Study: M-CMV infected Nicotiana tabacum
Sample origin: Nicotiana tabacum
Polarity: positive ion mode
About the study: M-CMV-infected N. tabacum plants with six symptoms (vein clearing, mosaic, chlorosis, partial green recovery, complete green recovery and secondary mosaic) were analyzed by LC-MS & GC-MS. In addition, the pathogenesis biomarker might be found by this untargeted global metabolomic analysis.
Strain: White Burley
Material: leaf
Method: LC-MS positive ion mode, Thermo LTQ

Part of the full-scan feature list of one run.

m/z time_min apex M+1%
216.2 2.96 2.3e4 -
303.4 2.96 1.7e4 -
461.3 2.96 1.1e4 -
86.1 2.96 1.0e4 -
82.3 2.97 1.2e4 -
460.3 2.97 1.1e4 -
629.0 2.98 2.7e4 41
317.1 2.98 2.6e4 -
408.3 2.98 1.8e4 -
390.6 2.98 1.7e4 -
590.0 2.98 1.7e4 49
462.2 2.98 1.6e4 -
480.1 2.98 1.3e4 -
610.1 2.98 1.2e4 -
561.6 2.98 1.1e4 24
328.3 2.98 1.0e4 -
636.0 2.98 1.0e4 -
381.3 2.98 9.0e3 -
413.4 2.98 9.0e3 -
586.0 2.98 9.0e3 -
567.3 2.98 8.8e3 -
523.8 2.98 3.9e4 43
275.5 2.98 3.5e4 -
626.9 2.98 3.2e4 26
82.8 2.98 2.8e4 -
277.4 2.98 2.5e4 -
787.1 2.98 2.3e4 -
784.8 2.98 2.2e4 -
521.1 2.98 2.1e4 -
614.2 2.98 1.9e4 45
789.0 2.98 1.5e4 -
789.9 2.98 1.4e4 -
290.0 2.98 1.4e4 -
359.3 2.98 1.3e4 -
595.8 2.98 1.3e4 -
572.0 2.98 1.2e4 51
578.2 2.98 1.2e4 -
385.5 2.98 1.1e4 -
509.2 2.98 1.1e4 -
540.0 2.98 1.1e4 -
612.3 2.98 1.1e4 -
604.2 2.98 1.1e4 -
274.4 2.98 1.1e4 -
330.2 2.98 1.1e4 -
587.8 2.98 1.0e4 -
343.3 2.98 1.0e4 -
511.2 2.98 9.8e3 -
791.9 2.98 9.8e3 -
492.3 2.98 9.2e3 -
611.2 2.98 8.8e3 -
710.9 2.98 8.6e3 -
512.4 2.98 8.6e3 -
597.3 2.99 2.1e4 17
315.2 2.99 1.9e4 -
595.1 2.99 1.8e4 -
291.1 2.99 1.5e4 -
276.4 2.99 1.2e4 -
319.1 2.99 1.1e4 -
632.2 2.99 9.0e3 -
678.3 2.99 8.9e3 -
533.2 2.99 8.4e3 -
372.3 2.99 8.4e3 -
231.2 3.00 3.3e4 -
725.1 3.00 2.0e4 -
157.0 3.00 2.0e4 -
389.2 3.00 1.5e4 -
289.1 3.00 1.3e4 -
295.6 3.00 1.1e4 -
308.9 3.00 1.0e4 -
758.2 3.00 9.9e3 -
672.8 3.00 9.0e3 -
369.1 3.00 4.7e4 -
144.1 3.00 1.2e4 -
263.0 3.01 1.5e4 -
346.2 3.01 1.5e4 -
659.3 3.01 9.6e3 62
760.1 3.01 8.9e3 -
463.0 3.01 8.7e3 -
409.4 3.02 5.2e4 24
387.0 3.02 4.8e4 33
166.1 3.02 3.8e4 -
464.2 3.02 2.6e4 28
386.4 3.02 1.9e4 -
207.1 3.02 1.7e4 -
303.5 3.03 1.8e4 -
469.4 3.03 1.5e4 -
604.7 3.03 9.5e3 -
414.1 3.03 2.8e4 -
214.1 3.03 1.5e4 -
553.6 3.03 1.3e4 -
314.0 3.03 1.1e4 -
429.4 3.03 1.0e4 -
351.3 3.03 9.8e3 -
349.3 3.03 9.1e3 -
443.4 3.04 4.9e4 27
142.1 3.04 3.6e4 -
559.4 3.04 3.4e4 32
213.1 3.04 2.7e4 -
313.2 3.04 1.7e4 -
308.3 3.04 1.3e4 -
